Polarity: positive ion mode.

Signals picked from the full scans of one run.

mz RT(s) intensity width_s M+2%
159.971 276 9.6e0 4 -
581.163 277 2.0e1 3 -
142.969 277 1.0e1 6 -
363.163 277 7.9e0 3 -
611.169 278 1.7e1 4 -
201.017 278 1.5e1 4 -
182.988 278 1.3e1 7 -
107.069 278 7.1e0 5 -
595.177 279 4.6e1 4 -
358.148 279 3.9e1 3 -
595.164 280 4.5e1 4 -
158.004 280 2.3e1 8 -
303.055 281 1.7e1 3 -
375.010 281 1.4e1 3 -
100.013 281 6.1e0 4 -
625.184 282 1.7e1 5 -
102.026 282 1.1e1 6 -
114.971 283 8.1e0 4 -
595.180 284 4.7e1 6 -
182.997 284 1.5e1 4 -
139.982 284 9.5e0 3 -
186.963 284 2.6e1 5 -
137.979 284 7.1e0 2 -
209.076 285 6.1e0 3 -
102.093 286 2.6e1 13 -
110.022 286 1.5e1 4 -
128.954 286 4.5e1 6 -
155.005 286 3.4e1 11 -
112.019 286 1.6e1 9 -
186.959 287 2.5e1 8 -
577.155 288 3.2e1 13 -
158.008 288 2.0e1 5 -
110.018 288 1.6e1 11 -
579.159 288 7.1e0 6 -
185.987 289 1.4e1 4 -
111.986 290 1.8e1 7 -
111.521 290 7.1e0 10 -
375.010 290 3.9e1 3 -
810.137 290 1.1e1 5 -
815.206 291 3.3e1 5 -
624.286 291 1.8e1 4 -
834.213 291 1.0e1 2 -
177.056 291 4.6e1 5 -
854.144 291 4.6e1 2 -
679.092 291 2.4e1 5 -
809.158 291 1.8e1 4 -
1627.359 291 1.0e1 3 -
1594.373 292 2.6e1 4 -
797.671 292 2.4e1 4 -
1263.344 292 2.3e1 2 -
1542.430 292 2.0e1 4 -
100.511 292 1.2e1 9 -
433.131 292 1.0e1 5 -
826.148 292 4.6e1 4 -
413.071 292 4.5e1 3 -
414.074 292 2.4e1 4 -
799.173 292 1.5e1 2 -
786.196 293 1.8e1 5 -
185.993 293 1.4e1 4 -
159.968 293 1.2e1 4 -
112.970 293 7.4e0 4 -
385.137 294 4.6e1 4 -
111.982 294 1.1e1 4 -
607.162 294 8.2e0 4 -
102.091 295 2.2e1 5 -
708.124 295 1.8e1 3 -
201.014 295 1.4e1 4 -
186.962 295 2.7e1 5 -
182.987 295 1.6e1 5 -
128.955 296 3.5e1 13 -
130.011 296 9.1e0 9 -
112.018 296 2.6e1 6 -
678.204 296 1.1e1 5 -
117.956 296 1.0e1 3 -
577.162 297 4.2e1 3 -
395.070 297 6.1e0 3 -
155.005 297 3.2e1 8 -
115.964 297 1.4e1 3 -
110.021 298 1.4e1 6 -
158.007 298 2.2e1 8 -
159.971 299 8.5e0 5 -
143.963 299 7.1e0 4 -
594.270 299 3.3e1 9 -
182.993 300 7.7e0 4 -
577.156 300 4.3e1 6 -
114.970 300 8.8e0 7 -
189.097 301 1.3e1 3 -
130.004 301 7.1e0 7 -
569.323 302 3.7e1 3 -
110.020 302 1.7e1 4 -
801.241 302 1.4e1 3 -
100.508 303 1.1e1 5 -
186.962 304 2.7e1 6 -
155.001 304 3.2e1 5 -
115.969 304 1.3e1 10 -
128.957 306 3.4e1 9 -
110.019 307 1.8e1 4 -
112.019 307 2.3e1 6 -
569.212 307 1.7e1 3 -
102.012 307 1.1e1 4 -
114.080 307 6.1e0 3 -
595.178 308 3.6e1 6 -
838.751 308 1.3e1 5 -
787.217 308 2.5e1 3 -
201.013 309 1.6e1 4 -
112.014 310 2.3e1 6 -
655.195 310 1.0e1 4 -
800.177 310 9.1e0 4 -
639.203 311 2.7e1 4 -
142.958 311 6.1e0 8 -
433.121 312 1.5e1 4 -
102.094 313 2.5e1 21 -
209.159 313 2.0e1 2 -
182.984 314 2.2e1 6 -
186.957 315 2.9e1 4 -
155.004 316 3.6e1 12 -
861.195 316 3.2e1 4 -
149.027 316 1.8e1 3 -
592.064 317 4.3e1 5 -
241.887 317 6.3e0 4 -
525.131 318 3.2e1 3 -
1532.336 318 2.1e1 3 -
829.181 318 3.1e1 5 -
541.135 318 1.1e1 3 -
102.012 319 1.0e1 4 -
845.226 320 1.4e1 4 -
114.974 320 1.1e1 5 -
209.154 321 1.3e1 3 -
142.964 321 6.1e0 4 -
186.963 321 2.6e1 5 -
145.933 321 1.2e1 8 -
128.954 322 4.4e1 38 -
130.970 322 4.2e1 51 -
172.002 322 7.1e0 5 -
169.983 322 1.5e1 5 -
142.964 322 6.1e0 4 -
520.238 323 2.4e1 4 -
184.984 324 7.1e0 5 -
112.017 324 2.2e1 8 -
110.018 324 2.0e1 11 -
185.989 325 1.6e1 5 -
114.969 325 9.1e0 9 -
186.960 326 2.9e1 3 -
171.999 326 7.1e0 5 -
169.978 327 1.2e1 5 -
143.956 327 8.1e0 4 -
156.967 327 6.1e0 5 -
182.990 328 2.0e1 3 -
143.039 328 7.1e0 2 -
100.509 328 1.6e1 4 -
145.932 329 6.4e0 4 -
117.939 329 6.1e0 4 -
772.200 331 9.1e0 5 -
759.226 332 2.5e1 2 -
771.206 332 1.4e1 4 -
111.986 333 1.6e1 5 -
835.273 333 1.5e1 3 -
159.971 333 1.0e1 6 -
557.172 334 1.5e1 4 -
186.961 334 3.0e1 8 -
185.988 334 1.4e1 9 -
201.012 335 1.7e1 6 -
171.992 335 1.1e1 7 -
139.971 337 1.3e1 3 -
519.258 338 7.1e0 4 -
599.307 339 3.0e1 3 -
130.969 340 4.2e1 8 -
102.093 340 2.5e1 17 -
804.229 340 1.1e1 5 -
114.972 341 1.4e1 8 -
158.003 343 2.3e1 12 -
493.143 343 2.0e1 6 -
186.964 344 3.8e1 10 -
772.221 345 1.7e1 3 -
114.976 345 9.1e0 3 -
184.981 345 9.1e0 5 -
201.009 346 1.9e1 8 -
115.965 346 1.6e1 23 -
111.986 346 1.6e1 8 -
111.522 346 6.1e0 3 -
331.091 346 3.5e1 3 -
159.972 346 1.4e1 5 -
493.128 346 1.3e1 5 -
236.942 347 6.1e0 5 -
102.011 347 9.1e0 4 -
102.094 348 2.4e1 4 -
158.009 348 2.0e1 5 -
149.029 348 7.1e0 5 -
115.969 349 1.9e1 10 -
112.957 349 7.1e0 3 -
149.955 349 7.6e0 6 -
559.160 350 9.3e0 3 -
114.976 350 1.3e1 4 -
155.003 351 3.7e1 13 -
111.523 351 7.1e0 3 -
143.959 352 1.0e1 6 -
237.961 354 4.6e1 5 -
139.039 354 2.6e1 4 -
233.994 354 1.8e1 4 -
236.168 354 6.1e0 5 -
186.958 355 3.0e1 5 -
102.094 355 2.6e1 10 -
1465.696 356 1.4e1 5 -
186.964 356 3.4e1 5 -
1281.506 356 1.0e1 3 -
241.894 356 9.1e0 3 -
128.955 357 4.6e1 42 -
185.991 357 1.8e1 5 -
1280.920 357 8.1e0 4 -
158.009 358 2.1e1 5 -
182.982 358 1.7e1 3 -
102.013 358 8.1e0 4 -
201.009 359 1.9e1 5 -
145.927 361 1.1e1 3 -
114.970 361 1.2e1 4 -
110.021 363 1.9e1 19 -
700.209 363 1.8e1 5 -
659.208 364 4.2e1 4 -
186.963 364 3.5e1 4 -
158.004 364 1.9e1 12 -
776.208 364 1.9e1 2 -
100.510 364 2.1e1 17 -
114.977 364 1.0e1 7 -
182.986 365 2.4e1 5 -
660.224 365 1.4e1 5 -
149.957 365 8.1e0 7 -
114.078 366 8.1e0 6 -
115.969 367 1.5e1 6 -
169.977 367 1.4e1 7 -
691.234 367 1.2e1 3 -
114.977 367 1.0e1 7 -
176.975 368 8.1e0 5 -
155.004 369 3.3e1 6 -
241.888 369 1.8e1 3 -
201.014 369 1.5e1 4 -
143.036 369 6.1e0 5 -
111.981 369 2.0e1 5 -
258.884 369 8.1e0 5 -
102.094 370 2.3e1 19 -
201.010 371 2.6e1 5 -
111.985 371 1.4e1 10 -
130.008 372 8.1e0 4 -
117.935 372 8.1e0 5 -
236.941 372 7.1e0 5 -
186.963 373 3.3e1 4 -
111.524 373 8.1e0 5 -
155.000 374 3.5e1 3 -
100.016 374 7.8e0 6 -
342.324 374 1.2e1 4 -
115.075 374 1.1e1 2 -
165.982 374 6.1e0 4 -
110.018 375 2.4e1 8 -
182.989 375 2.2e1 5 -
201.016 375 2.2e1 7 -
114.980 377 9.1e0 3 -
159.970 377 1.4e1 7 -
331.086 378 1.2e1 6 -
241.896 378 1.0e1 7 -
399.207 379 1.2e1 4 -
184.994 379 8.3e0 5 -
102.026 379 6.1e0 3 -
201.010 379 2.8e1 4 -
112.962 379 1.3e1 11 -
159.963 379 1.2e1 5 -
179.145 380 2.2e1 4 -
613.165 380 2.2e1 3 -
112.516 380 5.9e0 3 -
139.974 380 1.5e1 5 -
258.894 381 8.1e0 8 -
114.073 381 5.9e0 7 -
171.996 381 1.1e1 6 -
145.933 382 1.5e1 4 -
111.983 382 2.5e1 6 -
111.524 383 7.1e0 6 -
797.257 383 3.0e1 5 -
556.167 383 1.8e1 4 -
778.231 384 2.4e1 4 -
177.059 384 2.2e1 3 -
764.239 384 1.5e1 4 -
201.013 385 2.0e1 4 -
669.189 385 6.1e0 4 -
169.985 385 1.4e1 5 -
114.970 385 1.1e1 3 -
143.962 386 1.5e1 4 -
184.984 387 1.0e1 8 -
115.959 388 1.1e1 6 -
729.215 388 2.3e1 3 -
158.008 389 2.1e1 5 -
183.985 389 8.1e0 3 -
169.980 390 1.3e1 4 -
126.964 390 8.1e0 4 -
111.519 390 9.1e0 17 -
102.014 391 1.5e1 5 -
102.031 392 9.1e0 5 -
165.984 392 7.1e0 5 -
110.523 392 7.1e0 6 -
159.968 393 1.7e1 5 -
110.020 393 2.6e1 34 -
779.209 393 9.9e0 3 -
183.997 394 6.1e0 6 -
111.523 394 1.2e1 18 -
158.004 395 2.0e1 3 -
112.961 395 1.7e1 3 -
258.891 395 7.1e0 3 -
155.010 396 3.0e1 3 -
169.983 396 1.6e1 5 -
513.314 396 1.1e1 5 -
112.966 397 1.2e1 4 -
171.990 397 1.1e1 3 -
112.018 398 3.1e1 18 -
114.975 398 1.2e1 3 -
158.008 398 2.1e1 4 -
142.969 399 1.3e1 3 -
201.014 401 2.2e1 11 -
100.507 402 1.7e1 5 -
139.964 403 9.0e0 5 -
153.960 403 6.1e0 5 -
158.006 403 2.2e1 8 -
115.967 403 2.0e1 8 -
185.987 403 1.7e1 15 -
114.971 403 1.5e1 9 -
130.010 404 1.2e1 7 -
100.010 404 7.7e0 4 -
110.522 404 6.1e0 3 -
112.017 404 3.2e1 13 -
100.511 404 1.7e1 20 -
113.018 404 6.3e0 4 -
169.981 405 1.9e1 4 -
159.971 405 1.8e1 3 -
182.984 406 2.4e1 4 -
112.020 406 2.9e1 6 -
102.013 407 9.5e0 3 -
102.095 408 2.5e1 11 -
187.975 408 6.1e0 3 -
201.011 409 2.6e1 9 -
111.980 409 1.9e1 5 -
143.967 409 1.2e1 4 -
111.518 409 1.0e1 3 -
169.984 410 1.6e1 3 -
140.956 410 8.1e0 6 -
156.972 411 1.0e1 4 -
102.091 412 1.8e1 3 -
182.988 413 2.6e1 4 -
112.963 413 1.3e1 4 -
112.959 414 1.1e1 4 -
186.962 414 3.6e1 4 -
184.989 414 9.2e0 5 -
114.972 415 1.5e1 5 -
156.988 415 1.1e1 4 -
149.962 415 1.0e1 5 -
159.971 416 1.3e1 14 -
114.076 416 6.8e0 5 -
100.511 416 2.5e1 5 -
169.979 416 1.1e1 7 -
155.003 417 3.9e1 14 -
102.012 418 8.8e0 6 -
112.519 418 8.5e0 13 -
600.322 419 1.2e1 4 -
130.013 419 1.1e1 4 -
176.980 419 9.1e0 4 -
141.002 419 6.1e0 5 -
112.019 420 3.2e1 11 -
100.011 420 8.1e0 6 -
143.043 420 6.1e0 7 -
117.936 420 8.1e0 3 -
199.994 420 6.1e0 5 -
497.148 421 2.3e1 5 -
114.966 421 1.4e1 4 -
241.890 422 1.6e1 7 -
182.983 422 2.6e1 7 -
114.076 422 5.7e0 4 -
115.965 424 1.8e1 6 -
185.988 424 1.7e1 10 -
142.965 424 1.7e1 3 -
111.517 424 9.1e0 5 -
258.892 425 1.0e1 7 -
137.986 425 7.1e0 6 -
111.522 425 1.6e1 6 -
430.014 425 1.2e1 4 -
236.942 425 9.1e0 3 -
184.991 426 1.2e1 6 -
112.523 426 6.1e0 4 -
295.224 428 7.5e0 4 -
149.136 428 2.7e1 3 -
235.173 428 1.2e1 3 -
681.415 428 1.1e1 3 -
301.083 428 9.1e0 4 -
158.010 429 1.8e1 3 -
171.099 429 1.0e1 4 -
167.149 429 9.1e0 3 -
365.137 429 2.5e1 4 -
311.232 429 1.5e1 5 -
257.201 429 1.5e1 6 -
163.041 429 1.3e1 4 -
424.165 429 1.1e1 5 -
266.071 430 3.8e1 8 -
185.991 430 1.8e1 3 -
102.011 430 7.1e0 6 -
201.011 430 2.1e1 13 -
117.934 430 5.1e0 5 -
